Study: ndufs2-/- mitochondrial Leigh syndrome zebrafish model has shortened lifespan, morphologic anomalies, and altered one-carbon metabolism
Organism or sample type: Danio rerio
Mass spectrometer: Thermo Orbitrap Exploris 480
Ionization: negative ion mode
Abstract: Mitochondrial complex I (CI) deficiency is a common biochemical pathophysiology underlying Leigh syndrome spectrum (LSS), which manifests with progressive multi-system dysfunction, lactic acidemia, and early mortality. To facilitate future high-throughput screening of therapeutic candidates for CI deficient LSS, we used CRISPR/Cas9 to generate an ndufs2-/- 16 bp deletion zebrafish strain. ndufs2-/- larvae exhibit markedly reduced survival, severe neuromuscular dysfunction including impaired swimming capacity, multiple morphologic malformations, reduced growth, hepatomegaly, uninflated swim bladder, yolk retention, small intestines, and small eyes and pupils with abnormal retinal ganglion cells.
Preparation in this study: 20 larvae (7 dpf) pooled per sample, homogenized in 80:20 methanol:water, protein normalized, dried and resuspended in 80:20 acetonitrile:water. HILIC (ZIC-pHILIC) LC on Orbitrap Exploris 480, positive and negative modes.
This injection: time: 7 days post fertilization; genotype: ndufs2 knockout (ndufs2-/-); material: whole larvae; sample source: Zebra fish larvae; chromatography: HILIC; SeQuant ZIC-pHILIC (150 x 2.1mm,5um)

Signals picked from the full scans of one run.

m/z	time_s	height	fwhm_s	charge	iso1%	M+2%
203.056	55	7.8e6	40	-	-	-
297.153	59	4.6e7	17	1	18	5
367.244	59	8.3e6	13	1	23	-
773.535	59	7.6e6	9	-	-	-
98.395	59	4.4e6	6	-	-	-
255.233	61	5.6e7	23	1	16	1
251.096	61	2.1e7	9	1	11	7
881.520	61	1.7e7	22	1	54	-
447.135	61	1.1e7	16	1	30	-
878.499	61	7.4e6	20	1	67	19
801.578	61	5.0e6	49	1	50	-
747.498	61	5.0e6	20	1	44	8
318.175	61	4.3e6	13	1	12	-
281.249	61	3.8e6	24	-	-	-
332.191	61	3.6e6	13	1	15	-
719.467	61	3.2e6	24	1	47	10
907.535	61	3.0e6	20	1	65	-
766.541	61	2.5e6	30	-	-	-
885.551	62	1.1e8	20	1	55	13
883.535	62	6.7e7	20	1	53	-
909.551	62	3.6e7	22	1	54	13
857.520	62	1.8e7	20	1	50	10
855.504	62	1.1e7	20	1	51	-
92.726	62	4.8e6	11	-	-	-
871.536	62	3.6e6	22	1	69	-
98.171	62	2.7e6	20	-	-	-
98.507	62	2.5e6	19	-	-	-
330.139	65	8.3e6	13	1	16	-
786.530	66	3.2e6	35	-	-	-
834.530	68	1.2e8	22	1	53	12
806.499	68	1.2e7	20	1	47	-
788.546	68	8.5e6	11	-	-	-
810.530	68	7.7e6	22	1	44	28
808.515	68	7.5e6	20	1	50	-
744.520	68	7.2e6	32	1	48	12
861.551	68	6.1e6	20	1	58	-
887.568	68	5.5e6	20	1	72	19
859.536	68	4.0e6	20	-	-	-
833.519	68	3.7e6	22	-	-	-
863.567	68	3.6e6	22	-	-	-
761.518	68	3.2e6	33	1	30	-
820.515	68	2.9e6	22	-	-	-
848.546	68	2.9e6	22	1	66	15
92.838	68	2.6e6	22	-	-	-
832.515	68	2.4e6	20	-	-	-
837.539	68	2.4e6	24	-	-	-
201.023	71	2.8e6	9	-	-	-
760.515	74	6.9e6	35	-	-	-
348.185	74	3.8e6	14	1	18	-
515.305	75	5.3e7	20	1	26	5
762.509	75	1.2e7	23	-	-	-
788.546	75	8.9e6	23	1	50	-
320.154	75	5.4e6	14	1	17	-
171.139	75	4.8e6	10	1	13	-
346.170	75	3.3e6	14	1	18	-
346.133	75	3.2e6	19	1	20	-
262.112	75	2.7e6	10	-	-	-
513.290	75	2.5e6	24	-	-	-
348.149	75	2.4e6	11	-	-	-
334.170	77	3.5e6	16	1	18	-
157.124	78	1.9e7	6	-	-	-
236.079	81	1.5e7	11	1	9	9
188.112	81	6.5e6	11	-	-	-
318.139	81	4.1e6	13	1	15	-
250.112	81	2.6e6	10	-	-	-
128.010	82	1.6e7	14	-	-	-
158.127	82	2.4e6	9	-	-	-
531.300	84	1.6e8	6	-	-	-
365.247	84	8.3e6	17	-	-	-
248.097	84	3.5e6	9	1	10	-
143.108	85	7.7e6	4	1	12	-
294.139	85	5.7e6	11	1	12	-
515.305	87	3.8e7	9	-	-	-
790.541	87	1.4e7	17	-	-	-
545.316	87	5.3e6	17	1	23	-
221.082	87	4.0e6	9	1	11	-
388.180	87	3.5e6	16	1	20	-
503.208	87	2.7e6	20	-	-	-
311.169	89	3.9e6	10	-	-	-
179.035	89	3.3e6	7	-	-	-
292.123	89	2.8e6	16	-	-	-
529.285	92	1.0e7	14	1	24	46
498.290	92	3.4e6	11	1	48	-
306.139	92	3.0e6	9	-	-	-
364.180	92	2.8e6	16	1	20	-
234.081	92	2.6e6	9	-	-	-
262.123	92	2.6e6	11	-	-	-
531.300	94	7.5e8	11	1	30	4
480.310	94	1.2e7	19	1	27	-
112.986	94	5.0e6	6	-	-	-
256.065	95	3.9e7	6	1	12	4
255.088	95	1.1e7	10	2	24	-
452.279	95	7.5e6	14	1	22	-
129.092	95	3.2e6	6	-	-	-
278.107	95	3.1e6	9	-	-	-
362.165	95	3.0e6	9	1	19	-
436.284	95	2.6e6	16	-	-	-
248.080	97	1.5e8	9	2	24	-
241.073	97	2.8e7	6	2	15	-
249.078	97	1.2e7	9	2	27	-
524.300	97	7.5e6	9	1	25	-
599.321	97	7.3e6	9	1	38	-
222.081	97	6.7e6	6	-	-	-
213.964	97	5.7e6	6	-	-	-
171.103	97	5.2e6	9	1	8	-
185.009	97	3.6e6	4	-	-	-
266.589	97	2.8e6	6	-	-	-
242.071	97	2.6e6	6	-	-	-
112.986	98	1.6e8	4	-	-	-
207.012	98	3.1e7	6	-	-	-
264.092	98	2.5e7	6	-	-	-
262.076	98	1.7e7	6	-	-	-
266.107	98	1.3e7	6	-	-	-
242.177	98	9.3e6	6	1	13	-
234.065	98	8.9e6	6	2	20	-
547.295	98	7.6e6	6	1	34	-
247.073	98	6.4e6	6	-	-	-
243.172	98	3.6e6	4	-	-	-
145.087	98	3.3e6	4	-	-	-
497.168	98	3.1e6	10	1	22	-
336.149	98	2.9e6	6	-	-	-
130.059	99	5.3e7	4	-	-	-
137.025	99	5.7e6	4	-	-	-
241.085	99	4.9e6	4	-	-	-
229.156	99	3.5e6	4	-	-	-
115.077	99	3.5e6	4	-	-	-
173.119	99	3.5e6	7	-	-	-
514.285	99	3.3e6	6	-	-	-
199.098	99	2.4e6	7	-	-	-
98.949	101	9.3e6	4	-	-	-
128.010	102	8.9e6	6	-	-	-
100.946	102	6.6e6	6	-	-	-
202.109	102	6.2e6	10	1	11	-
128.010	108	1.0e7	13	-	-	-
128.010	117	1.0e7	9	-	-	-
203.057	125	6.1e6	142	-	-	-
129.056	127	7.0e6	9	-	-	-
115.040	127	6.7e6	7	-	-	-
790.541	131	4.7e6	19	-	-	-
128.010	132	1.6e7	9	-	-	-
115.040	134	1.7e7	7	-	-	-
115.040	137	2.6e7	9	-	-	-
128.010	137	2.1e7	7	-	-	-
112.052	138	2.5e6	170	-	-	-
128.010	139	2.6e7	6	-	-	-
129.056	139	1.2e7	10	-	-	-
115.040	141	2.9e7	6	-	-	-
115.040	144	3.9e7	14	1	6	1
128.010	145	3.0e7	9	-	-	-
115.040	147	3.7e7	13	1	6	1
790.541	148	8.1e6	34	1	49	9
834.531	148	7.0e6	39	1	52	11
885.552	148	2.6e6	37	1	47	10
85.005	151	2.5e6	242	-	-	-
128.010	155	3.4e7	9	-	-	-
115.040	157	3.5e7	7	-	-	-
115.040	165	3.5e7	13	-	-	-
115.040	168	2.9e7	7	-	-	-
131.072	171	2.4e6	69	-	-	-
128.011	181	4.5e7	11	-	-	-
135.945	181	3.6e6	96	-	-	-
124.992	191	4.0e6	22	-	-	-
115.040	195	9.3e6	14	-	-	-
121.030	195	7.0e6	9	-	-	-
818.594	195	4.2e6	20	1	46	-
265.149	197	3.8e6	96	1	12	-
128.011	200	5.2e7	6	-	-	-
172.098	200	4.6e6	119	-	-	-
325.185	201	3.3e6	97	-	-	-
128.011	203	5.6e7	9	-	-	-
121.030	203	1.3e7	9	-	-	-
117.056	205	1.2e7	9	-	-	-
128.011	211	5.3e7	7	-	-	-
121.030	211	1.7e7	10	1	9	-
117.056	211	1.5e7	7	-	-	-
128.011	214	5.4e7	7	1	4	-
128.011	220	5.5e7	17	-	-	-
121.030	221	2.0e7	19	-	-	-
220.048	224	2.8e6	31	-	-	-
117.056	228	2.5e7	13	-	-	-
190.055	231	3.5e6	63	1	8	-
128.011	234	3.0e7	16	-	-	-
101.025	234	4.4e6	16	-	-	-
121.030	235	1.0e7	7	-	-	-
117.056	237	2.5e7	24	-	-	-
121.030	237	8.6e6	4	-	-	-
121.030	241	7.5e6	13	-	-	-
128.011	248	1.6e7	9	-	-	-
128.011	251	1.9e7	14	-	-	-
133.992	255	3.5e6	20	-	-	-
128.011	263	1.3e7	17	-	-	-
141.017	267	3.3e6	31	-	-	-
82.954	275	2.7e6	4	-	-	-
128.010	278	7.2e6	7	-	-	-
376.088	278	2.6e6	9	1	17	-
378.047	280	1.4e7	6	-	-	-
84.951	280	6.7e6	6	-	-	-
380.044	280	4.8e6	6	-	-	-
82.954	281	1.9e7	4	-	-	-
255.234	281	1.1e7	156	1	18	-
